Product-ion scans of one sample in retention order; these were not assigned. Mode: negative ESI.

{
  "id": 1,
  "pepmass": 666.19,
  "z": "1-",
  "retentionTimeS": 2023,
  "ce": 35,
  "mzs": [221.06, 247.17, 305.03, 407.07, 425.29, 467.22, 485.26, 504.51, 570.27, 584.81, 602.72, 605.39, 608.07, 622.34, 635.32, 647.39, 648.25, 657.92],
  "intensities": [30, 8, 10, 28, 11, 11, 100, 14, 8, 11, 11, 17, 21, 39, 12, 15, 67, 8]
}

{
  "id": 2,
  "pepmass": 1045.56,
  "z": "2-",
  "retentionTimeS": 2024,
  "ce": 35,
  "mzs": [810.23, 826.61, 858.48, 912.93, 913.88, 931.78, 971.63, 979.97, 980.58, 1023.47, 1027.58, 1028.51, 1029.55, 1262.73, 1620.53, 1717.83, 1718.71, 1994.21],
  "intensities": [12, 3, 3, 4, 5, 15, 3, 29, 15, 5, 3, 6, 3, 8, 4, 17, 7, 100]
}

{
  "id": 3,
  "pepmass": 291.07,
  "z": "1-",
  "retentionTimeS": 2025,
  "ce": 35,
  "mzs": [98.97, 127.02, 190.97, 247.07],
  "intensities": [5, 2, 100, 3]
}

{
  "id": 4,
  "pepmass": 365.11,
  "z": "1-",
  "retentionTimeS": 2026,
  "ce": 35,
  "mzs": [164.98, 184.11, 265.07],
  "intensities": [14, 2, 100]
}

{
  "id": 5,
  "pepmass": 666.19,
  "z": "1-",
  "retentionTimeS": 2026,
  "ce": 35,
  "mzs": [358.41, 383.14, 406.96, 425.56, 463.28, 485.29, 528.36, 576.52, 586.10, 588.42, 596.36, 608.90, 619.83, 624.41, 627.69, 628.39, 648.24, 652.14],
  "intensities": [13, 27, 34, 20, 20, 100, 35, 26, 31, 18, 24, 13, 15, 13, 16, 13, 54, 16]
}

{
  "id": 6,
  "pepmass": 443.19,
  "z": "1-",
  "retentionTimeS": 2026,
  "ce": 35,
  "mzs": [144.14, 161.02, 162.87, 189.32, 197.34, 225.22, 237.13, 281.34, 286.91, 328.19, 339.09, 343.07, 352.86, 354.63, 369.07, 397.27, 399.10, 424.78],
  "intensities": [8, 18, 10, 12, 15, 34, 13, 15, 20, 19, 9, 13, 24, 20, 9, 100, 34, 33]
}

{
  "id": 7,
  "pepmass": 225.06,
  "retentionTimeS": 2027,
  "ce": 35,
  "mzs": [124.98, 137.06, 179.00, 181.09, 187.24, 194.99, 206.92, 208.97],
  "intensities": [3, 1, 100, 6, 2, 1, 21, 1]
}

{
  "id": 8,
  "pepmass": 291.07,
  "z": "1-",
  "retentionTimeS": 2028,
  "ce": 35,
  "mzs": [98.92, 190.97, 245.03, 246.99, 273.30],
  "intensities": [4, 100, 1, 4, 2]
}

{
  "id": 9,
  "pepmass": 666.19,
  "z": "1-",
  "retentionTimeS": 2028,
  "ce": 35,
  "mzs": [203.83, 279.93, 384.30, 504.15, 586.32, 620.88],
  "intensities": [52, 49, 24, 23, 23, 100]
}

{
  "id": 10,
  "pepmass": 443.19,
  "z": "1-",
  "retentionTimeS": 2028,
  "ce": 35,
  "mzs": [143.02, 158.84, 189.16, 219.23, 225.13, 237.38, 278.09, 323.09, 325.10, 343.35, 344.19, 353.08, 381.16, 397.24, 399.23, 413.13, 425.25, 443.22],
  "intensities": [30, 32, 25, 73, 78, 11, 12, 19, 23, 33, 31, 26, 24, 71, 35, 14, 100, 22]
}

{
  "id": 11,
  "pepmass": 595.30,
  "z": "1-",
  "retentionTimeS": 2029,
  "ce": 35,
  "mzs": [223.23, 260.21, 266.05, 285.27, 292.09, 302.26, 303.36, 386.49, 430.30, 509.47, 547.30, 549.36, 551.37, 552.22, 553.34, 577.42, 578.34, 579.48],
  "intensities": [1, 11, 2, 5, 1, 33, 1, 4, 13, 2, 3, 2, 4, 2, 18, 2, 100, 6]
}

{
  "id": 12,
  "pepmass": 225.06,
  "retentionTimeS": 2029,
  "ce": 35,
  "mzs": [119.12, 124.82, 163.02, 167.81, 176.98, 178.95, 180.95, 207.07, 209.19],
  "intensities": [1, 1, 2, 2, 1, 100, 7, 17, 1]
}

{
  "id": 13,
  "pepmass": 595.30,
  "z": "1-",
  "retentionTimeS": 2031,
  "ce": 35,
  "mzs": [223.28, 260.19, 266.27, 275.20, 285.13, 292.21, 302.26, 386.32, 413.31, 430.30, 509.50, 550.07, 551.38, 553.44, 555.32, 577.15, 578.42, 579.52],
  "intensities": [2, 13, 2, 2, 5, 3, 34, 3, 3, 14, 2, 2, 9, 17, 2, 2, 100, 2]
}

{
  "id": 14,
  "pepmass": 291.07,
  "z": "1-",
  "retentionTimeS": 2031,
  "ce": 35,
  "mzs": [98.94, 119.01, 126.91, 191.07, 245.05, 247.09, 273.19],
  "intensities": [4, 1, 2, 100, 3, 5, 2]
}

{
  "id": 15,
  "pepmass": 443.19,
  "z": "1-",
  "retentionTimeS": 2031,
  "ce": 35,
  "mzs": [143.16, 173.21, 177.16, 218.92, 225.26, 252.26, 269.45, 279.02, 296.04, 316.96, 353.16, 357.42, 390.52, 397.23, 399.12, 407.00, 408.02, 424.98],
  "intensities": [21, 15, 24, 24, 29, 13, 24, 18, 22, 51, 45, 22, 17, 100, 21, 28, 14, 72]
}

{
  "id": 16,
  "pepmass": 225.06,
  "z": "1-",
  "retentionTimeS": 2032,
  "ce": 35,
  "mzs": [163.15, 179.02, 181.23, 195.92, 197.10, 205.17, 207.10, 208.94],
  "intensities": [2, 100, 2, 1, 5, 2, 23, 1]
}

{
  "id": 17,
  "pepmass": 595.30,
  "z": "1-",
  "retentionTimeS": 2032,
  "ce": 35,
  "mzs": [224.17, 260.16, 275.12, 285.23, 286.14, 292.11, 302.13, 303.22, 386.39, 413.35, 430.32, 431.26, 509.48, 551.40, 553.42, 554.41, 578.34, 579.35],
  "intensities": [2, 16, 8, 5, 2, 5, 51, 6, 4, 7, 27, 4, 3, 5, 11, 9, 100, 35]
}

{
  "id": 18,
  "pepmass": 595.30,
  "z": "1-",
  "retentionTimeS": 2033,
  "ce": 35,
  "mzs": [257.30, 260.25, 266.15, 275.07, 285.16, 292.33, 302.18, 320.24, 386.40, 413.30, 430.23, 509.52, 551.46, 553.39, 578.30, 579.32],
  "intensities": [1, 16, 1, 4, 7, 3, 35, 2, 2, 2, 13, 2, 6, 16, 100, 2]
}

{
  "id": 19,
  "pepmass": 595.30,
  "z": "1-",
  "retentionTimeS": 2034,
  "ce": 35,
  "mzs": [223.09, 260.18, 261.14, 275.22, 285.16, 292.24, 302.20, 303.30, 386.42, 413.38, 430.26, 431.29, 509.36, 551.42, 553.35, 554.34, 578.31, 579.41],
  "intensities": [3, 17, 4, 5, 7, 3, 41, 7, 3, 2, 20, 5, 3, 7, 14, 6, 100, 40]
}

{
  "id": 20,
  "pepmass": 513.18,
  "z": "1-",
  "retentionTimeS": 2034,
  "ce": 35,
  "mzs": [165.09, 232.72, 239.36, 260.95, 265.17, 304.11, 313.22, 316.37, 321.15, 337.15, 339.25, 342.25, 413.34, 435.20, 483.31, 493.87, 494.87, 495.59],
  "intensities": [100, 3, 4, 5, 21, 3, 3, 3, 38, 3, 9, 3, 39, 6, 7, 5, 11, 4]
}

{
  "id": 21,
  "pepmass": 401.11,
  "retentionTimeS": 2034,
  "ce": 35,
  "mzs": [150.80, 205.19, 238.93, 249.08, 267.17, 357.28, 365.12, 382.37, 383.24],
  "intensities": [1, 1, 1, 21, 100, 7, 2, 1, 10]
}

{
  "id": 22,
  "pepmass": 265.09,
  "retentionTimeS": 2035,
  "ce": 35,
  "mzs": [164.99, 175.12, 219.08, 220.95, 246.96],
  "intensities": [100, 1, 2, 1, 1]
}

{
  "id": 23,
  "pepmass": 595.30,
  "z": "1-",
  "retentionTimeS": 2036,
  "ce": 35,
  "mzs": [224.00, 260.13, 261.24, 275.15, 285.25, 302.21, 303.28, 369.28, 412.61, 413.47, 430.28, 431.34, 551.57, 552.49, 553.37, 554.36, 578.33, 579.44],
  "intensities": [2, 18, 3, 2, 6, 47, 11, 3, 3, 2, 25, 4, 5, 3, 17, 6, 100, 51]
}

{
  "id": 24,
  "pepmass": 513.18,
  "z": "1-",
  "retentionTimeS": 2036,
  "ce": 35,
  "mzs": [165.02, 182.15, 221.36, 239.09, 242.28, 261.18, 265.19, 313.13, 321.20, 339.32, 413.24, 466.81, 467.46, 469.39, 472.12, 476.97, 482.15, 495.31],
  "intensities": [100, 3, 2, 3, 3, 4, 14, 5, 41, 2, 48, 6, 3, 10, 2, 12, 4, 4]
}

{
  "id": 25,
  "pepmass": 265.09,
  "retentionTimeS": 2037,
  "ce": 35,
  "mzs": [91.00, 98.92, 164.97, 247.09],
  "intensities": [2, 4, 100, 1]
}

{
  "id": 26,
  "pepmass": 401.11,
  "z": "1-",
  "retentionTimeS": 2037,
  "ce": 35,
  "mzs": [197.23, 225.06, 249.11, 253.17, 267.05, 289.12, 355.01, 357.32, 364.90, 365.98, 383.29],
  "intensities": [1, 1, 20, 1, 100, 1, 3, 9, 2, 4, 4]
}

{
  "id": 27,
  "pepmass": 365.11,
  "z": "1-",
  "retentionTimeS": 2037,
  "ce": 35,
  "mzs": [164.99, 166.05, 184.01, 202.98, 232.00, 265.10, 266.10, 285.99, 293.18, 306.09, 320.19, 322.05, 324.40, 330.23, 335.50, 347.15, 348.43, 349.04],
  "intensities": [11, 7, 2, 2, 2, 50, 100, 1, 1, 3, 4, 6, 2, 9, 3, 3, 1, 2]
}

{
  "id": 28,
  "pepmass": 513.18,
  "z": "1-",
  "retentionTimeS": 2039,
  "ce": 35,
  "mzs": [165.05, 242.25, 265.03, 284.27, 313.37, 318.08, 321.23, 395.38, 398.31, 413.18, 422.29, 424.88, 439.11, 466.92, 469.40, 478.12, 494.94, 503.53],
  "intensities": [100, 4, 35, 4, 8, 3, 22, 4, 3, 37, 4, 3, 8, 3, 5, 3, 14, 2]
}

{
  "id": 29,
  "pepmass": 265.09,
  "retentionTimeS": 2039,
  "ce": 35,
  "mzs": [98.82, 164.98, 232.89, 247.08],
  "intensities": [2, 100, 1, 1]
}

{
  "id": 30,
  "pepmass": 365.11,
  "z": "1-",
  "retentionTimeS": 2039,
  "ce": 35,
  "mzs": [165.17, 166.25, 186.15, 192.20, 222.18, 246.93, 265.09, 266.03, 278.22, 299.24, 307.44, 320.25, 322.20, 323.95, 329.82, 348.23],
  "intensities": [12, 8, 1, 2, 2, 1, 49, 100, 2, 1, 2, 2, 5, 2, 6, 5]
}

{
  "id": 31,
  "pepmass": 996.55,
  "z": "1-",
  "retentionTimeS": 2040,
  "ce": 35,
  "mzs": [456.28, 623.48, 795.07, 834.24, 849.51, 850.65, 867.47, 899.08, 924.53, 949.52, 952.30, 954.59, 964.91, 966.50, 974.34, 978.48, 979.32, 981.22],
  "intensities": [9, 10, 8, 11, 25, 7, 100, 9, 9, 10, 18, 24, 8, 36, 33, 72, 13, 13]
}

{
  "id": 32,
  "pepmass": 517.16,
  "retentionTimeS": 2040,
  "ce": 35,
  "mzs": [175.05, 193.09, 252.31, 318.88, 325.17, 337.10, 365.19, 409.28, 417.34, 427.44, 428.48, 455.29, 471.73, 472.53, 473.31, 481.12, 486.49, 499.35],
  "intensities": [83, 100, 8, 8, 8, 81, 9, 10, 13, 8, 10, 10, 21, 17, 22, 13, 11, 17]
}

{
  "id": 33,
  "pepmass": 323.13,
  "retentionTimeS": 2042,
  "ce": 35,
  "mzs": [100.85, 112.88, 118.85, 131.06, 143.02, 149.09, 160.58, 161.20, 178.80, 211.15, 233.01, 234.97, 251.12, 264.98, 276.93, 279.20, 287.15, 304.95],
  "intensities": [50, 100, 71, 59, 68, 17, 31, 24, 17, 13, 14, 22, 20, 13, 70, 37, 16, 18]
}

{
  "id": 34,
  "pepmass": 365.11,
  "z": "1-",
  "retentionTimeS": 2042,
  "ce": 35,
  "mzs": [164.97, 166.07, 185.21, 186.03, 235.32, 240.31, 265.07, 266.11, 270.05, 276.39, 293.17, 323.36, 328.00, 330.16, 331.25, 335.44, 336.21, 348.05],
  "intensities": [6, 5, 3, 1, 1, 1, 44, 100, 2, 3, 3, 2, 1, 5, 2, 2, 2, 2]
}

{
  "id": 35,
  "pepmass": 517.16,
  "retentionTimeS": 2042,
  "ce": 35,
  "mzs": [160.01, 175.10, 193.10, 265.03, 337.15, 367.46, 387.34, 388.57, 417.40, 421.48, 457.17, 471.10, 472.41, 473.26, 481.13, 486.22, 498.61, 508.35],
  "intensities": [54, 76, 100, 13, 65, 12, 12, 12, 16, 19, 13, 29, 47, 20, 22, 14, 42, 12]
}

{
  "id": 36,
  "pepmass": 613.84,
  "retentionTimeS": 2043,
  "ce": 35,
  "mzs": [242.10, 415.37, 440.46, 451.52, 481.08, 492.15, 504.83, 515.02, 523.20, 567.26, 570.35, 577.25, 580.63, 592.44, 595.26, 596.04, 597.55, 598.46],
  "intensities": [30, 33, 14, 17, 33, 27, 20, 18, 51, 18, 26, 25, 20, 20, 30, 100, 22, 16]
}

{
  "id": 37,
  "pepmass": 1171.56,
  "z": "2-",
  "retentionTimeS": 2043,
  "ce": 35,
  "mzs": [842.70, 1035.13, 1051.71, 1057.06, 1065.95, 1089.71, 1100.54, 1108.87, 1109.57, 1118.37, 1125.67, 1130.85, 1131.50, 1140.17, 1149.16, 1153.17, 1156.23, 1583.77],
  "intensities": [3, 4, 3, 4, 5, 3, 4, 5, 4, 10, 4, 11, 30, 100, 19, 95, 4, 5]
}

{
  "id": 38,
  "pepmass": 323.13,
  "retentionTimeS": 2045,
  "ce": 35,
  "mzs": [100.93, 113.05, 119.02, 131.01, 142.88, 148.89, 160.97, 179.07, 215.95, 222.98, 233.33, 235.31, 250.70, 277.05, 279.12, 286.99, 293.09, 304.97],
  "intensities": [45, 71, 100, 34, 74, 15, 74, 15, 15, 16, 14, 12, 27, 23, 73, 19, 14, 92]
}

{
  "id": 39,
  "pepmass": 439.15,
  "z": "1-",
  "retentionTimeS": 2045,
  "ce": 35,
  "mzs": [239.15, 247.23, 339.19, 421.07],
  "intensities": [31, 1, 100, 2]
}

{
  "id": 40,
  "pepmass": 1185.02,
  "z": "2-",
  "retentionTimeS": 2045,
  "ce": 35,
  "mzs": [933.25, 1075.34, 1097.14, 1119.22, 1123.07, 1131.73, 1132.45, 1141.00, 1141.65, 1145.03, 1148.04, 1154.26, 1158.73, 1163.21, 1164.09, 1166.87, 1170.55],
  "intensities": [1, 1, 5, 4, 2, 4, 5, 24, 12, 1, 4, 24, 1, 100, 2, 2, 2]
}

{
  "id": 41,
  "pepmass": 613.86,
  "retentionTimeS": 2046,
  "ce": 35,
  "mzs": [329.29, 341.32, 452.31, 454.42, 487.56, 498.57, 499.40, 502.45, 515.01, 525.34, 539.58, 553.43, 556.31, 570.05, 582.27, 583.44, 594.74, 595.41],
  "intensities": [54, 50, 49, 49, 71, 49, 49, 59, 63, 99, 41, 95, 76, 48, 100, 83, 58, 59]
}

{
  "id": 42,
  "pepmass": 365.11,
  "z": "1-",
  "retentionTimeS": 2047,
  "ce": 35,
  "mzs": [165.11, 265.06],
  "intensities": [13, 100]
}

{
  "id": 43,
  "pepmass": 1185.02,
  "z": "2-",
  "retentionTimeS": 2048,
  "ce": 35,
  "mzs": [1096.77, 1097.48, 1104.35, 1110.31, 1119.02, 1122.81, 1125.82, 1132.26, 1140.11, 1141.14, 1145.37, 1148.27, 1154.25, 1155.25, 1162.96, 1163.60, 1167.46, 1994.35],
  "intensities": [2, 2, 2, 5, 6, 2, 3, 16, 2, 48, 3, 6, 38, 2, 100, 75, 2, 4]
}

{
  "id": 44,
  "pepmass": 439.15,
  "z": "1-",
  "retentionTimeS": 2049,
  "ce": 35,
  "mzs": [239.19, 311.13, 339.15, 417.01, 422.00, 438.94],
  "intensities": [30, 1, 100, 2, 1, 2]
}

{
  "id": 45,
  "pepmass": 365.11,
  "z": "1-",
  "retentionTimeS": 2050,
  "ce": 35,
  "mzs": [165.09, 265.05],
  "intensities": [14, 100]
}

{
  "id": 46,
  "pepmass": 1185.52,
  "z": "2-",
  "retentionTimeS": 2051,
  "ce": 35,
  "mzs": [902.38, 1071.66, 1097.35, 1119.20, 1131.81, 1132.51, 1139.52, 1141.20, 1145.43, 1148.05, 1154.22, 1155.25, 1163.24, 1164.16, 1166.90, 1169.79, 1902.68, 1986.36],
  "intensities": [2, 1, 3, 4, 8, 8, 2, 32, 3, 5, 26, 3, 100, 2, 3, 2, 3, 8]
}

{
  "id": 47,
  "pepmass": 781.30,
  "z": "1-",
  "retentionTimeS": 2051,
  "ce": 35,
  "mzs": [546.47, 573.92, 620.27, 665.13, 691.38, 699.34, 705.07, 716.57, 735.22, 744.31, 745.39, 749.37, 751.40, 753.38, 755.85, 763.29, 763.96, 765.41],
  "intensities": [21, 19, 29, 59, 31, 100, 53, 33, 57, 14, 14, 49, 35, 38, 71, 22, 25, 18]
}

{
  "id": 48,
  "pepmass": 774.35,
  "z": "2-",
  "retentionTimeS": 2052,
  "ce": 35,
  "mzs": [545.41, 560.54, 561.35, 567.44, 573.21, 582.38, 583.00, 671.47, 672.37, 701.41, 736.42, 743.37, 744.07, 752.29, 755.93, 756.67, 859.37, 1165.57],
  "intensities": [53, 49, 28, 28, 30, 100, 60, 79, 36, 39, 32, 27, 76, 94, 44, 84, 28, 79]
}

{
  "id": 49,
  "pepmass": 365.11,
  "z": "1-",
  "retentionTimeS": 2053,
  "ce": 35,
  "mzs": [165.00, 265.08],
  "intensities": [15, 100]
}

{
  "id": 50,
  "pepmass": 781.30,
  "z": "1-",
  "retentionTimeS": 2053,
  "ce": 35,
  "mzs": [268.75, 415.08, 485.62, 609.42, 618.67, 631.09, 678.92, 681.16, 691.31, 717.27, 718.77, 735.41, 749.85, 751.47, 762.79, 764.75, 766.60, 771.53],
  "intensities": [20, 26, 19, 17, 29, 23, 21, 21, 27, 62, 18, 100, 45, 46, 32, 15, 17, 56]
}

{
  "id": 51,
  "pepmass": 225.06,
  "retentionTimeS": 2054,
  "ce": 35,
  "mzs": [153.18, 163.28, 178.99, 181.25, 186.92, 188.66, 206.98, 209.04],
  "intensities": [2, 1, 100, 8, 1, 2, 17, 3]
}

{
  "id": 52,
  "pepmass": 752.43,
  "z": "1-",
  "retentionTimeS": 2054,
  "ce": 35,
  "mzs": [436.37, 450.93, 500.52, 547.46, 560.51, 593.61, 604.05, 641.17, 664.37, 692.58, 704.60, 706.39, 708.64, 722.45, 730.27, 734.48, 737.01, 744.55],
  "intensities": [3, 4, 3, 4, 6, 3, 3, 5, 8, 4, 4, 5, 4, 100, 7, 40, 8, 4]
}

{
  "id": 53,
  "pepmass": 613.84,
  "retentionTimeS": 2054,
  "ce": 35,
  "mzs": [342.25, 413.15, 431.45, 444.12, 462.44, 553.61, 567.55, 568.80, 569.51, 570.46, 572.35, 583.53, 589.38, 591.46, 595.37, 596.14, 598.41, 604.84],
  "intensities": [17, 31, 17, 20, 22, 34, 16, 39, 29, 30, 19, 30, 18, 27, 44, 50, 100, 51]
}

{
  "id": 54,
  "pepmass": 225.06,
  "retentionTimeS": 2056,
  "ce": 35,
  "mzs": [139.13, 152.96, 163.13, 179.01, 180.97, 183.03, 189.14, 196.69, 197.34, 198.08, 204.88, 207.07, 208.92],
  "intensities": [1, 2, 2, 100, 2, 2, 1, 1, 1, 1, 5, 26, 2]
}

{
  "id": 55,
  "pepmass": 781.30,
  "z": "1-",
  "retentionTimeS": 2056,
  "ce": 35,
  "mzs": [475.24, 572.10, 589.10, 601.20, 665.10, 677.85, 681.24, 691.03, 715.50, 716.68, 721.40, 735.36, 736.30, 739.48, 744.81, 751.41, 763.19, 771.36],
  "intensities": [10, 22, 11, 27, 13, 16, 24, 44, 11, 50, 25, 53, 14, 14, 19, 24, 100, 50]
}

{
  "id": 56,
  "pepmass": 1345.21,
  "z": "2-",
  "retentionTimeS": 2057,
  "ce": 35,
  "mzs": [589.43, 653.39, 1193.30, 1211.19, 1220.46, 1237.87, 1271.22, 1297.88, 1298.54, 1304.68, 1313.38, 1315.68, 1321.43, 1322.12, 1330.43, 1982.32, 1989.22, 1989.91],
  "intensities": [4, 10, 4, 4, 17, 7, 5, 6, 38, 4, 48, 13, 18, 4, 100, 7, 12, 10]
}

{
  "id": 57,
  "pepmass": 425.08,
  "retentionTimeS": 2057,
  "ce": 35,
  "mzs": [138.84, 180.99, 213.96, 219.13, 223.06, 224.92, 241.07, 242.01, 247.26, 257.25, 281.01, 292.24, 357.07, 378.90, 381.05, 389.25, 407.04, 410.20],
  "intensities": [6, 2, 2, 2, 3, 4, 100, 9, 2, 2, 3, 2, 2, 4, 4, 4, 5, 13]
}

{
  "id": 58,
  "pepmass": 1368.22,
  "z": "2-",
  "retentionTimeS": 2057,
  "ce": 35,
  "mzs": [653.40, 1108.75, 1117.80, 1125.15, 1178.60, 1250.43, 1253.34, 1293.42, 1337.98, 1346.11, 1348.14, 1350.22, 1351.21, 1353.33, 1837.36, 1911.77, 1975.09, 1976.77],
  "intensities": [1, 1, 14, 4, 2, 8, 3, 3, 1, 9, 2, 11, 2, 4, 1, 3, 100, 1]
}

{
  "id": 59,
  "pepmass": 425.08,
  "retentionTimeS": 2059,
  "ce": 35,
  "mzs": [139.05, 168.92, 183.93, 223.03, 240.99, 242.04, 247.85, 250.94, 278.06, 343.53, 379.02, 386.31, 389.19, 395.03, 396.35, 407.03, 409.37, 410.09],
  "intensities": [2, 2, 3, 4, 100, 7, 2, 2, 2, 1, 2, 2, 5, 2, 2, 5, 1, 6]
}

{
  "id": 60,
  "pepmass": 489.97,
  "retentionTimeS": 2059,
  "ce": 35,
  "mzs": [254.06, 327.40, 328.24, 339.40, 369.24, 374.07, 375.17, 387.43, 390.11, 400.47, 427.26, 429.40, 445.52, 446.25, 451.99, 454.12, 470.99, 472.18],
  "intensities": [2, 2, 3, 2, 6, 3, 4, 3, 3, 2, 3, 3, 3, 1, 4, 100, 2, 3]
}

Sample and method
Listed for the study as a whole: food metagenome, blank sample
MS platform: LTQ-FT (Thermo Fisher Scientific)
Sample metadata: organism: food metagenome; food: Bread
Project: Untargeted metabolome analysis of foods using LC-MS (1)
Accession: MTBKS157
